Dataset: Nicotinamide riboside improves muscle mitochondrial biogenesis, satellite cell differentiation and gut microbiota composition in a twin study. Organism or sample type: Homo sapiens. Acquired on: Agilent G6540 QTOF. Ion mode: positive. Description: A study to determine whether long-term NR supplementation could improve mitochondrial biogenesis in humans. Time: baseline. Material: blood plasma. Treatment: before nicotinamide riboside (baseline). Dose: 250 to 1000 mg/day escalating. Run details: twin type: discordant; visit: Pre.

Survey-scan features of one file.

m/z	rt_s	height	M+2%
222.113	178	7.0e2	-
237.233	178	7.0e2	-
226.178	178	6.7e2	-
358.093	178	5.7e2	-
337.147	179	5.6e2	-
109.076	179	5.4e2	-
162.126	179	4.6e2	-
364.307	179	4.2e2	-
382.379	180	8.1e2	-
181.132	180	6.9e2	-
239.151	180	6.1e2	-
262.254	180	5.7e2	-
231.171	180	4.7e2	-
440.355	180	4.3e2	-
187.058	180	4.2e2	-
428.336	181	1.0e3	-
256.176	181	5.2e2	-
242.222	181	4.5e2	-
407.338	181	3.8e2	-
513.420	181	9.5e2	-
541.451	181	7.9e2	-
234.221	181	4.9e2	-
300.200	181	4.6e2	-
628.498	182	7.8e2	-
385.351	182	6.5e2	-
193.142	182	5.4e2	-
359.122	182	5.1e2	-
537.535	183	9.5e2	-
265.117	183	4.2e2	-
115.087	183	4.0e2	-
226.183	183	7.2e2	-
197.129	183	6.4e2	-
239.148	183	5.9e2	-
386.120	183	5.1e2	-
200.164	183	4.2e2	-
601.471	183	4.0e2	-
168.123	184	7.1e2	-
322.287	184	6.4e2	-
428.384	184	5.9e2	-
180.102	184	5.0e2	-
290.286	184	4.2e2	-
210.160	184	6.3e2	-
603.537	184	6.0e2	-
688.520	184	4.5e2	-
520.333	184	4.3e2	-
150.113	185	1.2e3	-
114.055	185	7.3e2	-
428.379	185	5.8e2	-
601.520	185	5.0e2	-
758.569	185	4.1e2	-
584.474	186	1.0e3	-
702.533	186	4.7e2	-
272.234	186	5.5e2	-
309.295	186	4.5e2	-
147.983	186	4.4e2	-
288.290	187	1.9e3	-
382.378	187	7.4e2	-
358.091	187	5.1e2	-
364.309	187	4.2e2	-
344.229	187	3.8e2	-
86.908	188	1.8e3	-
125.938	188	9.9e2	-
145.985	188	8.7e2	-
378.331	188	5.5e2	-
127.934	188	5.5e2	-
565.568	188	4.6e2	-
111.056	188	4.1e2	-
282.279	188	6.0e2	-
193.144	188	4.5e2	-
208.134	188	4.2e2	-
615.486	189	6.4e2	-
289.294	189	5.6e2	-
707.491	189	8.5e2	-
333.300	189	6.8e2	-
156.115	189	4.0e2	-
409.372	190	7.0e2	-
229.197	190	6.4e2	-
381.341	191	6.3e2	-
223.215	191	4.5e2	-
585.472	191	5.2e2	-
242.220	191	4.4e2	-
758.573	191	4.2e2	-
146.053	191	4.0e2	-
226.105	192	5.2e2	-
408.329	192	3.9e2	-
144.102	192	2.0e3	-
158.964	192	6.3e2	-
386.123	192	4.6e2	-
538.540	192	4.5e2	-
300.204	192	4.2e2	-
194.118	193	2.0e3	-
377.327	193	1.3e3	-
234.222	193	4.0e2	-
364.341	194	1.4e3	-
203.064	194	6.8e2	-
157.170	194	5.5e2	-
672.524	194	4.4e2	-
153.101	194	4.1e2	-
60.080	195	7.9e2	-
262.254	195	4.5e2	-
285.298	195	4.1e2	-
171.150	195	3.9e2	-
190.912	195	1.3e3	-
281.090	195	9.0e2	-
230.185	195	7.2e2	-
466.292	195	6.7e2	-
453.398	195	6.5e2	-
112.895	195	6.5e2	-
316.322	195	6.5e2	-
442.799	195	4.4e2	-
358.835	196	1.3e3	-
183.006	196	8.5e2	-
526.760	196	7.6e2	-
862.600	196	5.1e2	-
702.412	196	4.9e2	-
422.302	197	8.1e2	-
780.635	197	5.5e2	-
174.124	197	5.1e2	-
192.102	197	4.7e2	-
576.490	197	4.0e2	-
460.767	197	2.2e3	-
628.689	197	2.1e3	-
156.042	197	1.7e3	-
630.686	197	6.1e2	-
462.764	197	4.1e2	-
371.255	198	1.8e3	-
1382.339	198	1.2e3	-
1050.492	198	1.1e3	-
798.610	198	9.7e2	-
965.533	198	7.8e2	-
1550.261	198	7.6e2	-
1004.524	198	4.6e2	-
1216.416	199	2.3e3	51
1214.418	199	1.9e3	-
1468.298	199	1.5e3	-
1131.457	199	1.4e3	-
1552.258	199	1.4e3	85
1006.513	199	1.1e3	-
1089.477	199	8.6e2	-
714.647	199	7.5e2	-
1510.283	199	6.2e2	-
621.396	199	4.7e2	-
920.548	199	4.5e2	-
53.321	199	4.1e2	-
490.318	199	4.1e2	-
1384.336	199	2.2e3	49
503.333	199	2.0e3	-
1300.378	199	2.0e3	66
921.553	199	9.3e2	-
1173.438	199	9.1e2	74
1341.355	199	7.4e2	-
1258.898	199	4.5e2	-
964.031	199	3.9e2	-
374.808	200	2.3e3	-
1298.375	200	1.4e3	-
1470.299	200	1.2e3	35
473.322	200	1.0e3	-
1466.299	200	9.1e2	-
635.411	200	8.8e2	-
1049.494	200	8.8e2	-
1594.245	200	7.9e2	66
294.843	200	5.8e2	-
561.374	200	5.4e2	-
543.730	200	5.3e2	-
1425.318	200	5.2e2	-
679.438	200	5.2e2	-
548.363	200	5.1e2	-
357.240	200	4.8e2	-
429.298	200	1.5e3	-
489.317	200	1.2e3	-
966.529	200	1.2e3	-
445.290	200	1.1e3	-
591.384	200	1.1e3	-
1005.515	200	9.6e2	-
376.806	200	9.5e2	-
1551.263	200	7.3e2	-
577.368	200	7.3e2	-
1511.279	200	5.2e2	-
1303.380	200	4.8e2	-
1593.232	200	4.8e2	-
1172.435	200	4.1e2	-
1092.475	200	3.9e2	-
415.281	201	2.3e3	-
712.648	201	2.1e3	-
1130.456	201	2.0e3	-
922.553	201	6.6e2	-
837.592	201	5.1e2	-
605.399	201	4.5e2	-
665.420	201	4.0e2	-
547.358	202	1.5e3	-
401.264	202	1.2e3	-
517.349	202	1.0e3	-
1257.396	202	8.7e2	-
533.341	202	6.5e2	-
207.889	202	4.7e2	-
649.426	202	4.1e2	-
459.307	202	1.9e3	22
242.078	202	9.6e2	-
189.053	202	7.9e2	-
603.522	202	4.0e2	-
